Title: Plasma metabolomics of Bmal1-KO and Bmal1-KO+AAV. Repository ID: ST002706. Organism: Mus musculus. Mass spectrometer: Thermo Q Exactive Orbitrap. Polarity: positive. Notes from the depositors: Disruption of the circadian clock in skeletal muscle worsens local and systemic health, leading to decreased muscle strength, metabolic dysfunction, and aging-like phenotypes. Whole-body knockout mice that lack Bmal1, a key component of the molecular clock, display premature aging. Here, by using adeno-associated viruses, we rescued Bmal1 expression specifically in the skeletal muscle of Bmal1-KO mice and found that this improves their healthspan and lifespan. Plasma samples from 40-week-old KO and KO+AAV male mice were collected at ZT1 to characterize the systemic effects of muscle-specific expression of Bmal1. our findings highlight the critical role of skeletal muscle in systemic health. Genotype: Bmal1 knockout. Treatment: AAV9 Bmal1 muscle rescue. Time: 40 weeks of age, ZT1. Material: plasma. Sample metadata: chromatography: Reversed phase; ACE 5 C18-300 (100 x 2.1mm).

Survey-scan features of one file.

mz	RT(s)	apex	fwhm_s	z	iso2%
299.134	71	1.1e6	3	1	-
118.086	72	6.1e8	3	1	-
72.081	72	6.8e7	3	1	-
230.095	72	5.4e7	2	1	4
140.068	72	4.1e6	3	1	-
119.083	72	2.0e6	3	-	-
459.183	72	2.4e6	2	1	13
268.051	72	2.2e6	3	1	13
252.077	72	2.1e6	3	1	3
186.105	72	1.7e6	2	-	-
189.123	74	3.5e6	2	1	-
387.150	74	1.2e6	3	1	3
171.076	75	1.9e6	2	1	3
176.103	76	2.1e6	2	1	-
157.024	77	1.2e6	3	1	3
173.092	77	1.1e6	3	1	-
155.028	77	1.9e6	6	-	-
231.097	77	1.3e6	2	1	-
205.118	77	2.2e7	2	1	1
118.050	77	2.0e6	3	1	-
140.031	77	1.9e6	3	1	-
148.096	78	1.4e7	2	1	1
128.023	78	2.1e6	6	-	-
91.039	79	1.2e6	4	-	-
233.981	79	1.4e6	6	-	-
119.018	80	3.2e6	6	-	-
84.081	80	1.6e6	5	-	-
130.086	80	1.1e8	5	1	-
133.060	80	4.5e6	3	1	-
115.050	80	3.8e6	3	-	-
155.042	80	1.9e6	3	-	-
152.068	80	1.9e6	2	1	-
230.149	81	2.0e6	2	1	-
219.097	81	1.5e6	3	1	-
280.138	82	4.8e6	3	1	2
262.128	82	1.2e6	3	1	-
132.102	83	1.2e6	3	1	-
141.066	84	4.4e6	3	1	-
124.039	84	1.9e6	3	1	-
189.123	85	3.8e6	3	1	1
146.117	85	2.2e7	3	1	-
148.042	86	8.7e6	5	1	5
133.059	86	3.0e6	3	-	-
265.111	87	4.8e6	4	1	4
115.050	87	3.9e6	3	1	-
259.092	87	4.8e6	3	1	2
173.055	89	9.1e6	3	1	1
367.085	90	2.3e6	2	1	2
231.097	90	1.2e6	4	1	-
195.037	90	4.9e6	4	1	1
322.106	90	4.3e6	2	1	4
211.011	90	1.8e6	3	-	-
113.035	91	1.0e7	3	1	2
104.053	91	1.3e7	3	1	5
150.058	91	2.3e8	3	1	5
102.055	91	1.3e6	3	1	-
133.032	91	3.5e7	3	1	4
172.040	91	3.5e6	3	1	5
152.070	91	1.6e6	3	1	-
269.074	91	1.3e6	2	1	-
177.086	93	2.0e6	4	1	-
175.071	95	3.0e6	4	1	-
197.053	95	2.7e6	4	1	1
147.076	95	1.5e6	4	1	-
245.076	96	4.8e6	3	1	1
267.058	96	1.6e6	4	1	-
209.055	96	1.2e6	3	1	-
229.118	96	3.0e6	3	1	1
146.092	104	1.1e7	3	1	-
141.066	104	2.1e6	3	1	-
141.958	104	1.7e6	55	1	-
123.055	105	1.8e7	3	1	-
244.092	105	6.8e6	3	1	1
112.051	105	6.4e6	3	1	-
114.055	105	2.3e6	4	1	-
189.123	107	1.6e6	4	1	-
158.961	108	1.4e6	49	-	-
118.050	110	2.6e6	3	1	1
146.117	112	1.5e6	4	1	-
87.044	114	1.6e6	4	1	-
150.058	114	1.3e6	5	1	5
140.068	116	1.4e6	12	1	-
231.083	117	2.8e6	3	1	1
152.031	118	2.1e6	3	1	-
130.050	118	2.1e7	4	1	1
169.035	119	7.5e7	4	1	1
337.063	119	1.5e6	2	1	2
191.017	119	1.3e6	3	1	-
185.030	119	2.9e6	4	1	1
118.050	121	2.3e6	4	1	-
140.032	121	1.7e6	4	1	-
150.054	122	1.3e6	3	1	-
168.065	122	3.2e6	3	1	1
129.018	123	1.5e6	4	1	-
215.016	123	1.3e6	4	1	2
139.050	127	2.0e6	3	1	2
159.969	127	1.2e6	53	1	-
231.061	134	1.8e6	5	1	1
133.033	137	3.4e6	3	1	2
262.013	137	1.4e6	3	-	-
233.059	137	1.1e6	3	1	-
87.044	138	2.1e7	3	1	-
127.037	138	1.3e7	4	1	1
105.055	138	2.6e6	3	1	1
176.051	138	2.4e6	3	2	-
149.018	138	2.0e6	4	1	-
154.083	140	7.6e6	4	-	-
133.099	141	2.2e6	3	-	-
132.102	141	4.2e8	4	1	-
86.097	141	7.7e7	4	1	-
250.079	141	1.8e6	5	1	-
112.051	142	2.3e6	4	-	-
154.047	145	1.4e6	4	1	-
101.024	148	2.1e7	4	1	1
119.034	148	1.1e6	4	1	-
141.016	148	4.1e6	4	1	1
127.037	151	2.9e6	4	1	-
187.071	156	1.7e7	4	1	1
169.060	156	1.4e6	4	1	-
209.053	156	4.5e6	5	1	1
160.133	156	2.6e6	4	1	-
142.164	157	4.2e7	3	1	1
141.158	157	4.9e6	3	-	-
96.159	157	3.6e6	3	1	-
318.165	158	1.2e6	2	1	-
133.099	159	2.4e6	5	-	-
132.102	159	6.1e8	5	1	-
86.097	159	9.4e7	5	1	-
154.083	159	1.0e7	5	1	-
138.122	159	1.9e7	5	-	-
91.113	159	2.6e6	5	-	-
134.105	160	1.8e6	6	1	-
203.052	163	1.2e7	1	-	-
156.042	163	1.7e6	1	-	-
294.154	174	1.4e6	5	1	2
113.035	182	1.1e7	4	1	-
267.058	183	4.7e6	4	1	2
245.076	183	3.4e6	4	-	-
140.068	183	1.9e6	7	-	-
162.058	188	1.7e6	4	1	5
160.133	190	9.1e6	7	1	-
294.154	192	1.8e6	6	-	-
88.024	207	1.1e6	48	-	-
159.969	211	1.1e6	190	-	-
140.068	214	2.1e6	10	1	-
182.081	215	1.6e8	5	1	-
165.054	215	2.7e7	5	1	1
204.062	215	7.2e6	4	1	-
123.044	215	3.4e6	5	1	-
119.049	215	2.6e6	5	1	-
171.074	215	2.2e6	5	-	-
142.096	215	1.2e6	5	-	-
188.101	215	1.5e7	5	1	-
136.075	215	1.1e7	5	1	-
147.044	215	1.3e6	5	1	-
220.036	215	1.1e6	4	1	-
184.086	216	1.2e6	5	-	-
141.958	217	2.0e6	204	-	-
158.961	217	1.9e6	266	-	-
129.054	244	1.7e6	5	1	-
204.123	290	5.7e7	10	1	-
153.065	318	1.3e6	7	1	-
175.047	338	1.7e6	10	1	-
153.066	338	1.3e6	10	-	-
229.154	361	2.1e6	5	1	1
247.128	364	1.5e6	3	1	1
90.526	379	1.3e6	34	-	-
279.100	379	1.2e6	3	1	5
90.526	380	2.8e6	2	-	-
83.061	380	2.0e6	2	-	-
79.018	380	1.5e6	2	-	-
82.537	380	1.2e6	2	-	-
166.086	380	6.1e8	3	1	-
120.081	380	1.5e8	3	1	-
172.106	380	4.9e7	3	1	-
126.101	380	9.3e6	3	1	-
149.059	380	8.1e6	3	1	-
131.049	380	3.9e6	3	1	-
103.054	380	2.9e6	3	1	-
188.068	381	1.2e7	3	1	-
171.102	381	1.9e6	3	-	-
107.049	381	1.2e6	4	-	-
267.133	382	2.6e6	2	1	-
209.092	395	6.5e6	3	1	1
192.065	395	1.2e6	3	1	-
245.149	401	1.8e6	3	1	1
140.068	402	1.5e6	26	1	-
127.050	403	3.7e6	2	1	1
220.117	403	8.3e6	2	1	1
242.099	403	1.3e6	2	-	-
217.104	403	1.9e6	2	1	1
195.122	403	1.7e6	2	1	-
240.180	403	1.2e6	2	1	2
218.138	405	1.1e7	3	1	1
99.531	423	1.2e6	85	-	-
160.096	430	3.9e6	3	1	1
219.043	431	7.0e6	3	1	5
241.025	431	1.2e6	2	1	4
297.144	431	1.4e6	3	1	2
239.148	433	1.3e6	2	1	2
114.091	433	3.4e6	3	1	-
261.144	439	1.2e6	2	1	2
279.133	445	1.1e6	3	1	2
160.096	449	1.1e6	3	1	-
261.144	451	6.0e6	3	1	2
232.154	451	2.3e6	2	1	1
175.053	455	1.6e6	2	1	3
232.154	456	2.2e7	2	1	1
132.044	460	2.7e6	3	1	-
140.068	467	1.6e6	11	1	-
246.071	468	2.0e6	4	1	9
230.097	468	6.9e6	3	1	-
207.109	468	3.4e6	2	-	-
147.066	469	2.8e6	2	1	-
83.061	469	1.7e6	2	-	-
208.115	469	3.0e8	2	1	1
191.089	469	1.3e8	2	1	1
162.110	469	3.4e6	2	1	-
415.223	469	2.0e6	2	1	5
144.080	469	2.0e6	2	-	-
132.081	469	2.0e6	2	1	-
190.083	469	1.7e6	2	-	-
117.056	469	1.3e6	2	-	-
134.093	469	1.2e6	2	-	-
132.077	469	1.1e6	2	-	-
188.070	469	2.1e8	2	1	1
412.205	469	5.4e6	2	1	6
146.060	469	4.7e6	2	-	-
118.065	469	2.8e6	2	-	-
130.065	469	2.5e6	3	1	-
205.097	469	4.3e8	2	1	1
227.078	469	9.9e6	3	1	-
118.086	469	5.0e6	7	-	-
159.091	469	4.9e6	2	1	-
409.186	469	4.0e6	2	1	7
119.071	469	1.6e6	2	-	-
147.099	469	1.2e6	3	-	-
83.061	469	1.9e6	3	-	-
243.052	470	2.7e6	3	-	-
231.170	470	1.9e6	2	1	-
140.068	471	1.7e6	18	-	-
190.049	473	1.9e6	3	1	1
295.128	477	2.9e6	2	1	2
338.086	484	5.4e6	2	1	3
379.202	484	3.8e6	3	2	-
198.106	486	3.5e7	2	1	1
99.531	486	1.2e6	224	-	-
180.065	489	2.4e7	3	1	1
105.034	489	9.3e6	3	1	-
202.047	489	2.0e6	2	1	1
160.133	490	6.7e6	2	1	-
114.128	490	1.2e6	2	1	-
246.169	491	1.1e6	2	1	-
176.037	492	1.1e6	3	1	5
134.060	497	3.6e6	4	1	-
132.044	498	1.3e6	3	1	-
265.096	498	1.2e6	2	1	1
340.102	498	1.1e7	2	1	3
246.169	498	5.0e6	2	1	1
220.115	498	3.9e6	2	1	1
217.097	498	6.5e6	3	1	1
167.106	502	1.3e6	3	1	-
174.112	507	3.1e6	3	1	1
128.107	507	1.1e6	3	1	-
194.081	510	1.1e7	3	1	1
140.068	519	1.4e6	23	1	-
192.065	520	1.5e6	2	1	-
134.045	524	1.0e7	2	1	1
174.112	524	2.2e6	2	1	-
256.078	524	2.2e6	2	1	1
116.034	524	1.1e6	2	1	-
302.123	525	1.3e6	2	1	2
134.060	537	2.2e6	3	1	-
208.096	540	1.6e6	3	1	-
163.133	540	3.8e6	3	1	1
185.114	540	1.8e6	3	1	-
452.736	543	1.6e6	3	2	-
233.091	545	1.1e6	3	1	-
260.185	549	1.3e6	3	1	1
208.096	555	2.8e6	3	1	1
270.169	563	1.7e6	3	1	2
247.107	564	1.5e6	3	1	2
316.138	564	1.1e6	3	1	2
206.081	567	3.6e6	2	1	1
171.149	572	2.3e6	3	1	1
131.049	575	6.1e6	3	1	-
206.081	575	3.8e6	3	1	1
614.345	577	5.1e6	3	2	-
200.128	588	1.8e6	3	1	1
200.128	594	1.9e6	3	1	1
146.060	596	4.6e6	3	1	-
176.070	604	1.8e6	3	1	1
349.236	606	1.4e6	3	1	3
140.068	606	1.4e6	84	-	-
182.081	612	1.1e8	2	1	1
165.054	612	1.7e7	2	1	1
304.114	612	1.1e7	2	1	2
136.075	612	9.4e6	2	1	-
180.065	612	5.8e6	2	1	-
226.070	612	4.7e6	2	1	2
119.049	612	2.2e6	2	1	-
320.088	612	1.1e6	2	1	7
123.044	612	2.3e6	2	-	-
83.061	612	2.6e6	5	-	-
90.526	615	1.9e6	226	-	-
190.086	645	4.9e6	3	1	1
130.065	645	1.4e6	3	1	-
347.221	649	6.3e6	3	1	3
140.068	650	1.8e6	28	-	-
246.242	659	3.2e6	3	1	1
130.086	665	1.2e7	3	1	-
132.102	665	5.2e6	3	1	-
176.091	665	1.6e6	3	1	1
163.111	680	2.8e6	3	1	-
158.154	691	5.4e6	3	1	-
289.123	695	1.5e6	3	1	-
310.101	695	1.2e6	2	-	-
165.542	695	1.1e6	4	-	-
575.232	696	3.0e6	2	1	8
288.120	696	9.3e6	3	-	-
149.059	696	2.6e6	3	1	-
166.086	696	2.7e8	3	1	1
120.081	696	6.9e7	3	1	-
164.070	696	1.2e7	3	1	-
210.075	696	7.8e6	3	1	2
131.049	696	1.5e6	3	1	8
103.054	696	1.4e6	3	1	-
146.060	696	1.6e6	3	1	-
327.130	697	9.0e6	2	1	2
305.148	697	2.9e6	2	1	-
614.243	697	1.2e6	2	1	9
205.097	697	3.3e7	3	1	1
249.086	697	2.8e7	3	1	2
188.070	697	1.6e7	3	1	1
231.076	697	1.4e6	3	1	-
159.091	697	2.6e6	3	1	-
130.065	697	1.1e6	3	1	-
90.526	699	1.4e6	91	-	-
306.263	709	2.3e6	3	1	2
274.273	728	1.5e7	3	1	2
102.034	730	3.5e6	64	-	-
94.045	730	1.2e6	99	-	-
230.247	731	1.2e6	3	1	1
171.138	742	1.6e6	4	1	-
140.068	754	1.2e6	88	-	-
393.285	761	8.5e6	3	1	3
376.258	761	4.2e6	3	1	3
468.307	763	2.0e6	3	1	4
235.132	766	1.1e6	6	1	-
179.106	766	1.4e6	3	1	-
518.323	768	2.6e6	3	1	7
104.107	768	1.7e6	7	-	-
542.323	769	1.3e6	3	1	7
295.189	774	1.5e6	3	1	2
494.323	777	7.5e6	3	1	5
516.305	777	1.2e6	3	1	-
104.107	778	2.0e6	6	-	-
478.292	781	3.1e6	3	1	4
502.291	782	3.7e6	3	1	5
526.291	783	4.3e6	3	1	6
104.107	786	1.2e6	2	1	-
111.039	787	1.1e6	97	-	-
542.320	787	3.0e6	5	1	-
520.338	788	5.0e7	3	1	5
279.646	788	1.2e6	3	2	-
544.338	789	1.5e7	3	1	6
568.338	789	8.3e6	3	1	7
526.291	790	8.4e6	3	1	6
478.292	790	1.1e7	3	1	4
502.291	790	9.6e6	3	1	5
482.323	793	1.5e6	4	1	5
104.107	794	1.7e6	3	1	-
590.320	794	1.9e6	2	1	7
568.338	795	3.1e7	3	1	7
566.320	795	1.3e6	4	1	-
544.338	796	5.1e7	3	1	6
520.339	797	1.8e8	4	1	6
542.320	797	4.5e6	7	1	-
279.646	797	2.5e6	5	1	3
302.304	800	1.6e6	3	1	3
183.080	801	1.4e6	4	1	-
199.169	803	1.3e6	4	1	-
104.107	803	1.8e6	12	1	-
546.354	810	1.4e6	5	1	6
570.354	810	1.2e6	3	1	7
195.101	813	1.8e7	3	1	1
167.070	813	2.3e6	3	1	-
496.338	813	3.0e7	3	1	5
518.320	813	3.4e6	4	1	-
454.291	815	4.7e6	3	1	4
118.086	816	2.9e6	23	-	-
546.354	818	6.6e6	5	1	6
568.336	818	1.2e6	4	1	-
199.169	824	1.1e6	9	-	-
498.344	824	1.0e7	4	1	-
518.320	824	5.3e6	9	1	-
993.676	824	2.2e6	3	1	-
570.353	824	1.5e6	4	1	7
496.338	824	2.1e8	4	1	-
991.670	824	1.3e7	3	1	-
